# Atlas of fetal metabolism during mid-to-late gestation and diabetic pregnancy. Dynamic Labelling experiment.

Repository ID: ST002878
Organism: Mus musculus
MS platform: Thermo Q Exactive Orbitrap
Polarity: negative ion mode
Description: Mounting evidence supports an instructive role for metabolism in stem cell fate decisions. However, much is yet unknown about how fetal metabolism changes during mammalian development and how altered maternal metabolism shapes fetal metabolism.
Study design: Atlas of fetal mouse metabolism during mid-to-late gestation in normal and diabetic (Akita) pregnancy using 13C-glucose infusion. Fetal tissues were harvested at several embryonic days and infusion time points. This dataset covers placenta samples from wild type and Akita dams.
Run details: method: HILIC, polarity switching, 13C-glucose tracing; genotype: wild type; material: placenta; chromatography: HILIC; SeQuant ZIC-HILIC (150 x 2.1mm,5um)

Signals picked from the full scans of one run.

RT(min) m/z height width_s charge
12.60 401.981 4.9e4 13 -
12.60 407.989 4.2e4 13 -
12.60 118.926 3.9e4 150 -
12.60 337.898 3.7e4 55 -
12.60 388.891 3.7e4 51 -
12.60 575.112 3.3e4 13 -
12.60 136.990 2.8e4 214 -
12.60 492.864 2.1e4 22 -
12.60 136.942 2.0e4 257 -
12.60 325.184 1.9e4 280 -
12.60 510.875 1.8e4 151 -
12.60 127.947 1.7e4 154 -
12.60 440.871 1.7e4 127 -
12.60 133.990 1.5e4 225 -
12.60 141.002 1.3e4 130 -
12.60 136.039 1.3e4 162 -
12.60 125.096 1.3e4 221 -
12.60 122.032 1.1e4 68 -
12.60 169.122 1.1e4 178 -
12.60 120.044 9.7e3 136 -
12.65 338.895 1.4e4 71 -
12.65 432.897 1.0e4 90 -
12.71 209.101 1.1e5 19 -
12.71 192.074 4.5e4 19 -
12.71 170.092 2.5e4 16 -
12.71 315.065 2.1e4 16 -
12.71 225.075 1.6e4 19 -
12.71 256.895 1.5e4 121 -
12.71 357.883 1.4e4 141 -
12.71 282.899 1.1e4 102 -
12.76 249.094 3.5e4 16 -
12.76 166.061 2.3e4 42 -
12.76 218.910 1.4e4 115 -
12.76 491.989 1.3e4 100 -
12.76 116.932 9.7e3 42 -
12.76 214.938 9.7e3 66 -
12.76 236.910 9.6e3 131 -
12.81 310.901 5.4e4 138 1
12.81 380.861 3.5e4 145 -
12.81 136.935 2.4e4 168 -
12.81 294.888 1.9e4 101 -
12.81 78.966 1.8e4 652 -
12.81 458.838 1.8e4 106 -
12.81 167.053 1.6e4 320 -
12.81 299.913 1.5e4 237 -
12.81 178.902 1.3e4 133 -
12.87 292.891 1.3e5 135 -
12.87 220.935 8.2e4 250 -
12.87 358.880 5.7e4 138 1
12.87 174.961 3.4e4 201 -
12.87 293.890 2.9e4 131 -
12.87 219.939 2.4e4 247 -
12.87 330.921 2.3e4 161 -
12.87 355.097 2.3e4 221 -
12.87 236.921 1.8e4 145 -
12.87 250.036 1.5e4 231 -
12.87 412.862 1.3e4 204 -
12.87 110.938 1.3e4 36 -
12.87 231.041 1.3e4 123 -
12.87 103.039 1.2e4 140 -
12.87 116.079 1.1e4 46 -
12.87 192.102 1.1e4 73 -
12.87 123.044 1.0e4 26 -
12.92 215.046 8.9e4 231 -
12.92 320.895 7.5e4 168 -
12.92 254.906 1.7e4 131 -
12.92 94.982 1.6e4 46 -
12.92 313.930 1.4e4 125 -
12.92 154.952 1.4e4 59 -
12.92 430.818 1.3e4 103 -
12.92 395.089 1.1e4 110 -
12.92 177.091 1.0e4 136 -
12.92 379.865 9.2e3 26 -
12.92 100.039 8.8e3 61 -
12.92 260.892 8.6e3 42 -
12.98 194.939 8.7e4 234 -
12.98 398.872 2.0e4 155 -
12.98 172.965 1.7e4 46 -
12.98 125.023 9.8e3 59 -
12.98 175.953 9.0e3 19 -
13.03 156.954 5.8e4 162 -
13.03 154.940 1.3e4 110 -
13.03 430.872 9.0e3 73 -
13.03 280.882 8.6e3 26 -
13.08 234.932 2.8e4 142 -
13.08 184.937 1.8e4 237 -
13.08 166.046 1.8e4 137 -
13.08 172.949 1.7e4 113 -
13.08 240.889 1.4e4 133 -
13.08 216.921 1.3e4 113 -
13.08 374.852 1.2e4 149 -
13.08 150.001 7.5e3 33 -
13.14 206.046 1.2e5 247 -
13.14 280.902 9.0e4 240 -
13.14 436.856 1.1e4 36 -
13.14 221.935 1.0e4 123 -
13.14 195.938 9.5e3 113 -
13.19 258.903 1.9e4 158 -
13.19 141.054 1.0e4 146 -
13.19 284.024 9.7e3 80 -
13.19 90.026 9.7e3 106 -
13.25 498.830 1.4e4 100 -
13.30 272.018 2.9e4 168 -
13.30 238.900 1.2e4 103 -
13.30 125.899 9.7e3 30 -
13.30 362.001 9.0e3 23 -
13.36 134.972 7.7e4 175 -
13.36 319.898 2.0e4 162 -
13.36 347.987 1.2e4 123 -
13.36 122.032 1.1e4 111 -
13.36 98.951 8.8e3 63 -
13.41 286.911 6.1e4 57 -
13.41 210.931 4.3e4 60 -
13.41 134.893 2.0e4 47 -
13.41 166.046 1.8e4 52 -
13.41 496.836 1.2e4 119 -
13.41 167.943 1.2e4 126 -
13.41 268.901 1.2e4 50 -
13.41 278.928 9.4e3 73 -
13.47 208.934 1.0e5 60 -
13.47 246.056 1.8e4 61 -
13.47 383.983 1.1e4 80 -
13.47 394.859 9.5e3 61 -
13.47 214.926 9.4e3 97 -
13.47 109.941 8.4e3 77 -
13.53 288.908 2.9e4 57 -
13.53 196.064 1.1e4 37 -
13.53 123.044 1.0e4 98 -
13.58 417.179 1.7e4 54 -
13.58 172.964 1.3e4 34 -
13.58 215.092 9.8e3 30 -
13.64 328.924 2.3e5 208 -
13.64 392.862 6.0e4 161 -
13.64 316.882 1.7e4 146 -
13.64 328.168 1.4e4 47 -
13.64 452.800 1.2e4 103 -
13.64 287.911 1.0e4 44 -
13.64 419.858 9.8e3 97 -
13.64 175.953 8.9e3 48 -
13.64 163.061 7.8e3 40 -
13.70 332.896 2.9e4 146 -
13.70 251.946 1.9e4 158 -
13.70 139.039 6.8e3 24 -
13.75 166.061 2.2e4 107 -
13.75 209.933 1.0e4 40 -
13.75 525.972 9.4e3 74 -
13.81 315.885 2.5e4 136 -
13.81 370.851 1.6e4 117 -
13.81 330.859 1.5e4 158 -
13.81 393.861 1.4e4 123 -
13.81 172.964 1.3e4 41 -
13.81 154.952 1.1e4 61 -
13.87 414.844 6.1e4 120 -
13.87 125.899 1.4e4 61 -
13.87 547.954 1.3e4 110 -
13.87 149.059 1.1e4 165 -
13.87 264.160 9.8e3 61 -
13.92 250.947 1.6e5 165 -
13.92 329.924 3.7e4 165 -
13.92 352.841 1.4e4 100 -
13.92 329.895 1.3e4 120 -
13.92 183.101 1.2e4 165 -
13.92 354.903 9.4e3 77 -
13.92 150.001 8.2e3 41 -
13.92 151.075 8.1e3 41 -
13.98 314.885 1.6e5 142 -
13.98 296.875 2.1e4 237 -
13.98 125.023 9.4e3 37 -
13.98 221.081 8.8e3 64 -
13.98 144.065 8.7e3 51 -
13.98 211.133 7.8e3 37 -
14.04 420.854 3.1e4 133 -
14.04 415.844 1.4e4 113 -
14.04 262.144 1.1e4 34 -
14.04 507.961 1.1e4 97 -
14.04 432.897 1.0e4 41 -
14.04 432.855 9.5e3 64 -
14.04 229.071 8.6e3 61 -
14.09 172.969 7.5e4 215 -
14.09 327.984 2.2e4 139 -
14.09 447.995 1.1e4 103 -
14.09 154.953 1.0e4 41 -
14.15 336.867 8.7e4 130 -
14.15 232.936 5.5e4 165 -
14.15 436.826 4.9e4 120 1
14.15 454.837 1.4e4 114 -
14.15 277.144 9.3e3 27 -
14.15 158.081 9.2e3 37 -
14.15 213.149 8.7e3 58 -
14.20 337.866 1.5e4 120 -
14.20 252.944 1.2e4 136 -
14.20 215.092 9.2e3 20 -
14.26 166.046 1.8e4 127 -
14.26 321.894 1.4e4 136 -
14.26 262.919 1.3e4 110 -
14.26 270.893 1.1e4 58 -
14.26 492.792 9.5e3 27 -
14.26 235.181 8.9e3 71 -
14.26 569.936 8.6e3 44 -
14.31 222.926 1.2e4 110 -
14.31 136.948 9.0e3 64 -
14.31 438.824 7.1e3 27 -
14.37 154.958 1.4e5 178 -
14.37 354.877 6.7e4 120 -
14.37 290.029 4.8e4 175 -
14.37 256.915 1.6e4 136 -
14.37 220.886 1.5e4 158 -
14.37 536.784 1.1e4 68 -
14.37 260.129 9.5e3 107 -
14.37 146.986 9.1e3 107 -
14.37 160.968 7.9e3 68 -
14.37 121.039 7.5e3 40 -
14.42 254.918 1.4e5 136 -
14.42 209.090 2.8e4 172 -
14.42 392.834 1.9e4 114 -
14.42 255.918 1.4e4 120 -
14.48 321.011 4.4e4 143 -
14.48 393.956 2.4e4 133 -
14.48 433.948 1.8e4 133 -
14.48 520.810 1.7e4 120 -
14.48 274.924 1.4e4 126 -
14.48 187.933 1.2e4 57 -
14.54 376.859 8.7e4 88 -
14.54 194.951 6.2e4 137 -
14.54 294.911 5.1e4 107 -
14.54 360.887 3.5e4 136 -
14.54 176.940 3.3e4 127 -
14.54 260.928 3.2e4 136 -
14.54 476.818 3.1e4 101 1
14.54 236.124 1.8e4 264 -
14.54 442.833 1.6e4 94 -
14.54 326.851 1.5e4 120 -
14.54 260.879 1.5e4 120 -
14.54 206.910 1.3e4 133 -
14.54 280.882 1.1e4 78 -
14.54 114.950 1.1e4 153 -
14.54 322.884 9.5e3 114 -
14.54 478.809 9.3e3 17 -
14.54 155.958 7.8e3 41 -
14.54 118.040 7.8e3 24 -
14.60 224.915 5.9e4 153 -
14.60 264.908 3.2e4 107 -
14.60 198.936 2.3e4 149 -
14.60 416.853 2.2e4 33 -
14.60 460.846 2.2e4 127 -
14.60 426.859 1.7e4 54 -
14.60 255.039 1.6e4 143 -
14.60 246.903 1.5e4 73 -
14.60 369.887 1.3e4 40 -
14.60 224.906 1.1e4 30 -
14.60 325.893 9.9e3 20 -
14.65 204.912 1.7e5 159 -
14.65 312.011 1.3e5 156 -
14.65 276.901 3.0e4 98 -
14.65 385.860 1.8e4 111 -
14.65 94.982 1.5e4 104 -
14.65 348.881 1.3e4 27 -
14.65 352.003 1.2e4 80 -
14.65 526.817 1.2e4 37 -
14.65 582.783 1.2e4 30 -
14.65 539.912 1.1e4 26 -
14.65 398.839 1.0e4 24 -
14.65 184.108 1.0e4 98 -
14.65 384.857 9.0e3 23 -
14.71 377.982 1.1e5 100 -
14.71 361.003 2.7e4 87 -
14.71 282.910 2.3e4 84 -
14.71 396.851 2.2e4 23 -
14.71 450.828 2.0e4 43 -
14.71 498.799 1.6e4 57 -
14.71 604.764 1.5e4 27 -
14.71 366.843 1.4e4 34 -
14.71 238.928 1.4e4 124 -
14.71 499.920 1.3e4 107 -
14.71 362.877 1.2e4 47 -
14.71 95.984 8.9e3 47 -
14.76 244.905 1.8e5 100 -
14.76 316.893 3.6e4 53 -
14.76 482.823 3.6e4 46 -
14.76 120.995 3.0e4 63 -
14.76 253.906 2.6e4 90 -
14.76 342.872 2.4e4 30 -
14.76 355.878 2.3e4 50 -
14.76 343.870 2.1e4 37 -
14.76 363.866 2.0e4 23 -
14.76 512.831 1.6e4 30 -
14.76 322.892 1.5e4 36 -
14.76 605.884 1.4e4 27 -
14.76 328.889 1.4e4 60 -
14.76 220.918 1.3e4 70 -
14.76 216.933 1.2e4 43 -
14.76 570.777 1.1e4 13 -
14.82 417.974 8.4e4 66 -
14.82 483.946 6.8e4 56 -
14.82 293.898 4.6e4 60 -
14.82 234.944 3.6e4 73 -
14.82 304.900 3.5e4 56 -
14.82 426.974 2.6e4 53 -
14.82 493.810 1.5e4 30 -
14.82 429.837 1.4e4 20 -
14.82 291.910 9.3e3 54 -
14.87 310.877 1.7e5 60 -
14.87 350.869 1.6e5 53 -
14.87 370.872 4.0e4 46 -
14.87 382.864 3.4e4 50 -
14.87 556.793 3.2e4 39 -
14.87 448.836 2.8e4 46 -
14.87 466.967 2.2e4 46 -
14.87 422.857 1.8e4 33 -
14.87 388.863 1.5e4 30 -
14.87 554.801 1.5e4 43 -
14.87 330.879 1.3e4 43 -
14.87 312.875 1.2e4 46 -
14.87 490.820 1.2e4 36 -
14.87 425.850 1.1e4 50 -
14.93 589.910 6.2e4 46 -
14.93 523.938 5.0e4 49 -
14.93 359.869 4.7e4 53 -
14.93 695.874 2.8e4 43 -
14.93 300.916 2.6e4 46 -
14.93 588.790 2.3e4 60 -
14.93 662.756 2.2e4 36 -
14.93 399.863 2.1e4 39 -
14.93 418.839 1.6e4 33 -
14.93 431.858 1.4e4 30 -
14.93 156.102 1.2e4 143 -
14.93 513.806 1.1e4 23 -
14.93 253.144 1.1e4 143 -
14.98 629.902 4.8e4 46 -
14.98 668.762 3.5e4 40 -
14.98 534.812 2.2e4 43 -
14.98 538.804 1.8e4 33 -
14.98 346.913 1.6e4 26 -
14.98 595.784 1.5e4 26 -
14.98 168.057 1.4e4 270 -
14.98 532.939 1.4e4 39 -
14.98 335.883 1.2e4 30 -
14.98 83.024 1.2e4 26 -
15.04 416.840 1.9e5 46 -
15.04 434.854 6.6e4 46 -
15.04 351.889 4.6e4 40 -
15.04 646.783 4.2e4 46 -
15.04 474.846 4.2e4 43 -
15.04 488.827 3.5e4 39 -
15.04 240.949 3.2e4 63 -
15.04 406.880 2.4e4 36 -
15.04 558.800 2.3e4 33 -
15.04 670.754 2.1e4 30 -
15.04 472.832 2.1e4 33 -
15.04 485.822 1.7e4 26 -
15.04 338.884 1.6e4 29 -
15.04 656.752 1.5e4 26 -
15.04 239.059 1.5e4 166 -
15.04 411.862 1.4e4 26 -
15.04 571.797 1.3e4 23 -
15.04 366.887 1.3e4 36 -
15.04 409.855 1.3e4 26 -
15.04 611.790 1.2e4 30 -
15.04 90.990 1.1e4 20 -
15.04 528.820 9.7e3 29 -
15.09 266.929 4.9e4 66 -
15.09 436.843 4.3e4 43 -
15.09 286.890 2.4e4 46 -
15.09 428.853 2.2e4 43 -
15.09 412.885 2.1e4 36 -
15.09 505.825 2.1e4 36 -
15.09 246.897 2.0e4 46 -
15.09 340.908 2.0e4 39 -
15.09 373.884 1.9e4 29 -
15.09 801.838 1.6e4 29 -
15.09 460.824 1.4e4 30 -
15.09 228.943 1.3e4 20 -
15.09 478.831 1.2e4 26 -
15.09 432.814 1.2e4 29 -
15.09 109.028 1.0e4 124 -
15.15 456.833 1.1e5 43 -
15.15 774.725 2.7e4 29 -
15.15 210.080 2.3e4 66 -
15.15 396.861 2.1e4 30 -
15.15 596.784 1.9e4 39 -
15.15 648.764 1.8e4 39 -
15.15 207.138 1.6e4 254 -
15.15 700.754 1.5e4 26 -
15.15 549.796 1.5e4 20 -
15.15 476.836 1.2e4 29 -
15.15 228.069 1.2e4 150 -
15.20 522.804 7.1e4 40 -
15.20 628.768 6.4e4 39 -
15.20 540.818 5.2e4 43 -
15.20 452.836 2.3e4 29 -
15.20 391.866 2.2e4 39 -
15.20 986.654 1.9e4 29 -
15.20 332.900 1.6e4 29 -
15.20 101.979 1.2e4 16 -
15.20 541.807 1.2e4 16 -
15.20 942.693 1.2e4 26 -
15.25 372.892 4.6e4 39 -
15.25 331.893 3.5e4 40 -
15.25 465.833 2.6e4 40 -
15.25 880.690 1.9e4 29 -
